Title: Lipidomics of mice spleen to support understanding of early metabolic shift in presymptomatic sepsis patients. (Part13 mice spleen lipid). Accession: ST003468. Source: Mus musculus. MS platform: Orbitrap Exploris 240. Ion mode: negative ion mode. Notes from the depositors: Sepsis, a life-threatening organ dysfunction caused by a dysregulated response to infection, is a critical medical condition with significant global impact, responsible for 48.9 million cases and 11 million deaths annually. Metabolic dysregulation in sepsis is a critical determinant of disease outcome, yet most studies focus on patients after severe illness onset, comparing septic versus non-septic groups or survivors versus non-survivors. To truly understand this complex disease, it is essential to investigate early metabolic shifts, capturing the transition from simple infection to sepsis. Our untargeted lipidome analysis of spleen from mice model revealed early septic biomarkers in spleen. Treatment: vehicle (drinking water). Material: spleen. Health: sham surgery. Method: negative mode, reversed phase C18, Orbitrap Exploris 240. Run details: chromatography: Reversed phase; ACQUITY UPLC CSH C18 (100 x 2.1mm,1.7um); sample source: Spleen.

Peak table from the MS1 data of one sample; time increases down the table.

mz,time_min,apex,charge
718.539,13.08,2.1e5,1
1065.135,13.08,2.1e5,-
1160.052,13.08,1.9e5,1
1137.069,13.08,1.0e5,-
218.817,13.08,1.0e5,-
728.559,13.10,1.5e5,1
326.187,13.10,1.1e5,-
1152.188,13.11,1.4e5,-
752.341,13.12,4.9e5,1
1229.205,13.12,2.7e5,-
681.511,13.12,1.8e5,1
756.336,13.12,1.8e5,1
1179.206,13.12,1.6e5,-
607.328,13.12,1.2e5,-
1120.206,13.12,1.2e5,-
1151.188,13.12,1.1e5,-
1181.206,13.12,1.1e5,-
1234.192,13.12,1.0e5,-
1232.199,13.13,2.1e5,-
512.166,13.13,1.2e5,-
762.369,13.13,1.1e5,1
616.224,13.13,1.0e5,-
917.186,13.14,1.5e5,1
938.109,13.14,1.4e5,-
683.171,13.15,2.8e5,-
491.359,13.15,1.5e5,1
377.272,13.15,1.0e5,-
776.560,13.16,5.9e5,1
1193.157,13.17,8.1e5,-
1216.103,13.17,4.7e5,1
1240.143,13.17,4.2e5,-
1238.142,13.17,3.6e5,-
1144.155,13.17,3.6e5,-
288.936,13.17,3.6e5,-
339.200,13.17,3.4e5,-
753.562,13.17,2.8e5,-
1211.155,13.17,2.8e5,-
859.625,13.17,2.6e5,-
1242.140,13.17,2.5e5,-
389.094,13.18,5.0e5,-
